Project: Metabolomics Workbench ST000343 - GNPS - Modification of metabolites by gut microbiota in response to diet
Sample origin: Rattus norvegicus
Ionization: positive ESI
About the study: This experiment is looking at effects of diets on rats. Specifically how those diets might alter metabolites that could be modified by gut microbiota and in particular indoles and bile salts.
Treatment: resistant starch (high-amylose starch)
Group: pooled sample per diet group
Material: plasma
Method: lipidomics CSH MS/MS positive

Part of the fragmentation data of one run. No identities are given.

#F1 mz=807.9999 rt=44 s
45.9838 7
77.0288 7
80.0063 9
100.1194 19
141.8749 19
177.1104 34
177.1790 7
181.8761 6
226.0350 7
273.9603 7
287.1986 6
316.3777 6
324.1795 7
355.4066 10
376.0673 6
395.2306 6
408.1121 7
438.7631 10
439.4898 6
462.8151 6
469.5120 8
527.4803 8
534.6016 9
590.4117 19
590.9423 8
607.5242 15
609.3899 6
638.9931 7
658.4487 9
687.8215 8
766.1757 8
794.3963 7
796.3564 6
805.1497 7
808.0030 100

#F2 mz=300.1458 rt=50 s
45.0376 16
61.9307 5
79.0518 5
93.0559 14
106.0651 100
106.1299 7
110.0698 8
118.9954 7
119.0259 9
137.0119 4
141.1371 4
174.0981 17
174.1295 9
188.2170 4
213.0734 5
248.3032 4
277.2983 4
279.7907 4
300.1468 28

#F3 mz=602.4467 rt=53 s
52.0278 29
54.0573 22
69.9642 22
101.0610 22
105.9411 21
121.0085 28
126.0259 30
159.1321 24
179.9596 22
185.0266 20
203.1660 62
232.0838 27
327.0186 20
333.8210 20
341.2236 20
345.8334 20
361.6595 26
361.9122 48
370.0090 26
405.3183 100
408.0857 23
429.1462 26
432.8788 24
438.4219 23
465.3881 44
472.1158 22
498.4324 22
525.4918 25
569.6612 30
574.1801 20

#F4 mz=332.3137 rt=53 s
43.0157 23
43.0289 11
43.0571 65
46.0616 10
70.0658 100
70.8946 14
71.0827 67
88.0722 20
95.0871 72
105.0669 12
112.9336 11
115.1172 12
135.0748 17
170.7942 13
197.0855 68
197.1983 12
262.8370 12
270.3006 24
271.0302 14
314.3352 10
329.1619 11

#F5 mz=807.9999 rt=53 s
89.0608 19
109.9022 5
131.8364 11
138.9475 6
139.9313 6
140.8501 10
171.9673 7
235.1666 7
279.9243 5
284.0562 9
285.2743 12
294.9691 6
302.0948 6
347.1807 5
352.2717 6
404.7066 6
454.7310 5
479.7963 9
486.4746 6
547.5604 6
572.2686 7
596.5116 7
613.9629 8
618.5541 8
671.0364 6
675.9577 6
683.8768 6
730.2739 10
768.3046 9
785.6274 6
789.6903 7
808.0052 100

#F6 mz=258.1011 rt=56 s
67.0408 33
77.0409 8
88.9194 8
93.0578 51
93.0771 27
106.0639 100
106.1165 11
140.0429 33
140.0739 9
167.0917 11
171.0981 13
223.1384 9
253.1600 8
258.1013 32

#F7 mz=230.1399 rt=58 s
44.0190 18
44.0468 32
59.0699 21
66.0348 54
73.9548 13
77.0385 63
80.0468 31
80.0680 15
83.0661 19
110.0689 43
124.0826 100
133.0597 34
139.9249 13
141.8819 40
147.1500 18
148.0921 88
171.0730 28

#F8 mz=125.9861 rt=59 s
40.9681 53
80.0013 6
106.0991 100
106.1408 19

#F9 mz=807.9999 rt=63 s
65.9354 6
88.0476 15
88.0745 8
121.9649 7
145.1278 15
145.1563 6
165.0411 6
220.7529 10
303.1047 7
310.1858 7
318.9982 7
342.2119 10
360.2306 13
388.4195 6
391.9713 7
399.7482 7
450.1745 8
452.2365 6
471.8296 6
497.5615 11
525.5294 7
526.9656 6
531.8687 10
534.2826 11
567.0195 9
626.5522 8
645.0916 7
648.5750 7
672.8988 6
702.8002 7
728.9097 8
753.9016 7
755.2269 11
789.9174 7
799.2896 14
808.0021 100

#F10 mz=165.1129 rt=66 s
42.0341 100
42.9845 11
54.0389 21
65.8946 10
68.0328 11
74.8773 12
74.8964 8
107.0524 26
107.0727 23
139.0159 18
143.8455 9
149.8242 8

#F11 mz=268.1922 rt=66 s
82.0760 11
89.0485 10
91.0497 34
91.0773 8
92.0474 52
104.0631 11
118.0672 31
119.0832 13
132.0810 10
166.0953 29
166.1418 14
167.0683 78
167.0996 13
168.0922 46
168.1472 12
169.0876 23
182.0842 13
183.0876 100
184.0831 13
198.1277 8
211.1232 44
223.7868 9
227.1154 26
239.0889 51
239.1277 15

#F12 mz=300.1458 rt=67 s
42.0334 26
44.9498 4
45.0349 7
76.9017 6
77.0369 22
93.0594 51
93.0851 17
106.0625 100
106.1178 6
109.0613 4
111.0690 14
149.0434 30
149.1150 4
165.9662 13
165.9905 11
270.0982 21

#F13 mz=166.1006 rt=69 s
75.0116 8
77.0695 7
83.0560 36
85.0141 7
96.0627 24
96.0974 8
123.0844 15
124.0843 100
124.1507 12
133.8283 7
142.1557 6
149.9374 10

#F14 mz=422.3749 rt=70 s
40.9309 5
56.0263 5
85.0362 11
85.0538 6
100.1110 100
100.1360 23
198.1850 11
198.2107 7
244.2378 4
275.0344 9
279.2793 7
298.6910 6
298.7803 7
315.8155 5
330.2998 4
346.4222 5
378.3990 5
383.1964 4
393.0185 4
408.0673 4

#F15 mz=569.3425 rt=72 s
71.0704 22
76.0991 4
86.0907 10
104.1058 71
105.1119 18
143.0835 9
149.8868 6
163.1146 3
184.0724 100
184.1846 4
205.9077 4
225.0602 3
269.2085 6
287.3253 4
293.7677 3
317.9119 4
320.2719 4
384.6934 3
407.3409 4
408.9597 3
422.2147 3
463.4333 4
468.4797 4
476.0313 5
481.8517 3
526.7687 13
551.3452 11
551.4520 5
566.2673 3

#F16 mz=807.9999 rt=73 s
109.9627 4
120.0000 4
133.9429 5
169.1620 8
181.0559 8
200.0318 4
236.7995 4
248.1670 4
268.2858 5
300.3706 4
306.9771 6
319.6736 4
347.6632 5
350.0664 5
372.0120 6
395.9262 5
396.2932 4
406.2937 14
479.1695 8
490.8578 4
509.5228 5
511.6039 4
543.9530 7
554.2166 5
566.3717 4
577.7101 4
589.9559 4
628.2521 8
675.9833 12
707.6970 4
807.9970 100

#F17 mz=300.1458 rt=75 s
61.0932 6
78.0311 23
78.0624 21
85.1031 6
93.0563 24
106.0687 100
106.1091 11
116.0298 18
116.0685 7
118.0886 6
148.9964 7
159.1893 7
178.0252 7
193.0269 6
214.1357 46
216.1606 9
254.8905 8
280.1369 6
282.1459 11
296.8972 7

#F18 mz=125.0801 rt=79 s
40.0231 27
43.0315 100
54.9268 10
61.9899 39
67.0296 34
70.0358 52
109.0672 20
109.0881 13
111.1092 10

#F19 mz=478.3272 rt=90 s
80.9666 30
84.0327 13
86.0981 29
86.1171 24
131.9086 13
144.8533 13
160.0327 11
160.8184 13
211.1501 12
248.8770 32
293.2924 33
293.3584 14
296.2837 12
336.1086 12
336.3508 11
346.3047 11
376.9479 13
433.6806 23
433.7885 13
434.2527 42
464.2002 11
478.3238 100

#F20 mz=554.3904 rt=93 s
63.0663 9
104.1085 91
112.0292 9
124.9195 9
166.9364 14
184.0722 94
184.8237 11
236.7641 9
267.8527 11
304.3559 22
347.9938 9
352.1001 9
356.7606 10
357.8361 9
470.1879 9
478.3181 31
492.9816 16
496.0502 9
496.3297 100
515.7515 9
549.8477 20

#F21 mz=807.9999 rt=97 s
76.8777 46
87.0451 44
91.0552 46
92.0224 82
216.9544 100
232.2079 46
235.9522 85
246.0182 46
272.7462 48
292.8525 50
300.9883 50
311.0564 50
320.0114 44
321.0842 51
340.0141 48
386.9458 49
391.3232 46
403.3335 64
416.0757 50
421.4474 47
430.6596 51
513.8428 46
594.7179 46
603.3638 51
622.6332 46
628.6242 51
637.2803 55
670.8564 48
681.1486 51
691.2447 46
714.5210 60
720.2511 46
802.0713 46

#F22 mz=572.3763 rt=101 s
51.0432 6
104.1066 100
115.1145 8
120.9078 6
149.1500 5
177.1361 5
177.9164 5
184.0695 41
184.1309 9
221.8832 5
230.8534 6
233.9890 5
242.8753 7
283.7052 11
305.2990 4
321.1600 5
338.0190 5
342.4035 6
405.7263 6
429.3974 6
435.2863 4
454.4792 4
477.0996 5
477.4866 6
486.1843 5
503.8603 23
551.8176 5
554.3905 5
554.4490 6

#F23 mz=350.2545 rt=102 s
59.0296 100
59.0466 33
59.0714 9
63.9771 9
72.0786 54
87.0601 35
89.0436 19
111.8743 9
115.0984 16
116.0588 23
143.8659 10
171.1142 24
210.0910 8
216.1029 8
251.8364 11
264.1767 16
289.3344 11
300.7095 9

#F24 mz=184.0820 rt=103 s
40.9823 11
42.9280 20
56.0551 25
60.0798 68
73.9447 11
77.0439 14
80.9705 86
81.0008 22
93.0562 78
98.9819 100
117.0978 10
154.1363 11
167.0740 18

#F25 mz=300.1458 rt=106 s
45.0344 25
45.0473 14
45.9256 10
52.9487 22
59.0294 21
67.0489 59
67.0889 14
78.0321 28
93.0601 63
106.0673 100
109.0447 12
113.0015 11
125.0887 9
133.9299 9
133.9634 9
135.0951 28
135.1257 10
162.0973 28
167.9915 11
168.0405 33
174.0910 9
189.0413 13
247.2500 18
247.2729 16
282.1140 29

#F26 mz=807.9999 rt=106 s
52.0702 7
94.9493 5
131.8244 13
146.1278 7
148.1414 5
184.9887 8
186.1722 6
258.9551 10
259.0059 6
283.9566 6
335.2660 5
375.2545 5
384.0625 5
392.0623 5
393.4761 6
429.8480 5
445.9919 10
458.0696 5
467.0258 5
485.2743 6
502.7389 5
539.1796 5
545.3212 12
570.5532 6
588.3619 5
606.0465 6
659.3048 6
675.9594 12
684.8713 5
707.4827 5
799.5023 16
807.9914 100

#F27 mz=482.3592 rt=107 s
43.0415 9
45.0308 9
45.0495 5
61.0877 25
86.0945 64
104.1065 100
104.1448 19
105.1082 31
105.1334 8
125.0077 17
166.0611 17
169.0275 6
179.9217 5
233.9443 5
247.1009 16
324.9763 5
328.3815 5
385.3467 5
390.7191 9
399.6734 6
419.2217 7
421.2074 6
425.4188 5
447.1406 6
447.3757 8
475.9182 4

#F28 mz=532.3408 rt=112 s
49.0280 5
49.9305 7
66.0615 16
104.1037 67
115.0495 5
146.9795 100
147.0592 6
147.1211 5
151.9052 6
174.1514 6
177.1235 9
192.9627 5
193.1222 12
193.1462 11
214.9466 7
247.1993 36
302.9046 6
325.6702 5
325.9709 8
327.3002 8
327.3454 10
329.7769 8
356.9652 6
432.3299 6
443.3028 5
459.9645 5
473.2494 20
473.3132 23
490.0829 6
522.5811 10
532.3352 27

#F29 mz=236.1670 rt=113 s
46.9418 50
54.0332 100
61.0635 56
106.0648 79
106.0943 40
118.1199 41
126.9438 40
214.8720 40
220.8576 48

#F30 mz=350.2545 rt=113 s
43.0156 19
45.0307 10
59.0244 17
64.9823 5
71.0803 28
87.0614 100
87.0863 30
102.0623 11
105.0664 6
115.8774 6
171.1169 9
171.1552 6
204.9938 7
251.8638 12

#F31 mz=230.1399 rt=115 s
42.0355 100
42.0705 14
72.8816 16
79.0519 14
79.0728 9
96.9976 8
103.0378 47
106.0561 31
131.0588 17
148.0819 22
148.1185 22
149.0798 11
186.2401 8

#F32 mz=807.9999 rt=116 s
40.9438 5
67.0362 5
129.8422 8
164.8788 5
192.2207 6
198.2092 11
210.2250 6
211.9099 6
259.1444 8
297.8177 5
319.3060 5
325.9232 10
328.9848 5
332.7363 6
351.8632 18
354.2702 6
358.3687 5
384.4540 7
419.4795 6
431.2319 8
441.9139 5
491.8380 6
515.8042 8
534.5082 6
548.2738 6
589.0779 7
651.7557 10
684.6009 5
701.9932 6
707.0855 5
734.6586 6
750.0739 6
807.9949 100

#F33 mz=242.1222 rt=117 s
43.9826 10
44.0123 6
48.9034 6
58.0669 51
67.0495 12
77.0368 23
104.9082 6
106.0665 100
106.1356 6
195.0665 29
195.1146 8
196.1266 10
218.9579 6

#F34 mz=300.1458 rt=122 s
53.0695 5
90.9740 4
93.0581 55
93.0950 7
106.0638 100
114.1519 4
137.0184 12
145.1641 4
149.0457 8
160.8617 4
173.1087 7
180.0211 14
186.0600 5
214.1010 13
242.1566 5
243.7488 5
300.1436 48

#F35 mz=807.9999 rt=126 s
84.0008 8
106.0174 8
128.1696 5
159.0383 5
200.7720 7
217.9702 7
231.2461 7
241.1683 5
261.8315 6
299.8235 5
302.7538 14
327.9029 8
349.2071 6
387.3225 5
395.2874 6
399.9835 8
412.2650 8
415.8180 6
419.3041 8
428.2195 6
434.1004 7
458.8567 6
459.3121 5
499.5367 5
542.1677 7
574.2636 5
579.0222 6
602.9548 7
674.7327 5
729.3129 6
801.0015 14
807.9975 100

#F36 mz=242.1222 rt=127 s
67.9990 20
106.0626 100
106.1071 12
123.1467 11
183.0089 8
202.1008 8
225.7497 9
232.2604 9

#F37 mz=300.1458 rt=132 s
55.0629 7
55.8932 8
59.0270 8
59.9231 6
62.0551 27
62.0799 7
81.0321 6
93.0572 15
106.0645 100
106.1373 8
117.0561 19
117.1055 8
147.0251 8
165.0353 6
171.1706 5
183.1335 12
185.0549 14
185.1532 9
193.0685 16
203.0248 6
205.8171 5
215.1179 9
221.9672 6
228.1039 11
264.0582 5
296.0155 20
300.1490 14

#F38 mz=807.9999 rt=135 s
104.0714 20
105.9227 6
172.0965 8
187.9450 6
199.1190 14
235.7928 5
238.9521 6
269.8491 10
271.8820 5
284.1344 6
295.2966 7
336.7893 5
338.1752 6
352.1006 4
383.2973 4
403.9836 5
410.7618 6
433.5013 5
436.4882 9
466.2317 4
546.3510 15
546.4946 6
547.1447 6
565.3377 5
566.9778 4
584.4946 4
633.0099 4
678.1089 4
684.6611 5
705.8342 11
706.4675 13
759.4004 5
763.0285 5
807.9997 100

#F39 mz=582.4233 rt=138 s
65.0488 33
91.9853 10
100.9227 9
104.1078 66
114.0354 10
120.8446 10
128.8861 10
140.9663 9
145.0551 9
184.0724 64
207.0844 15
226.2077 20
272.2953 11
318.0960 9
323.2993 12
326.3029 10
388.8501 11
389.7357 10
463.8928 17
480.4423 54
481.3341 9
506.4156 9
524.3726 100
525.3529 11
533.9373 10
562.9361 10
575.3376 10

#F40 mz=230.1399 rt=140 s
42.0337 100
58.0663 13
68.0357 71
68.0565 11
92.0002 10
93.0510 17
104.0373 9
107.0575 11
124.8410 10
143.8380 11
146.0886 17
148.0920 31
166.9687 10
170.0695 41
172.1103 19
172.1304 10
219.0850 10
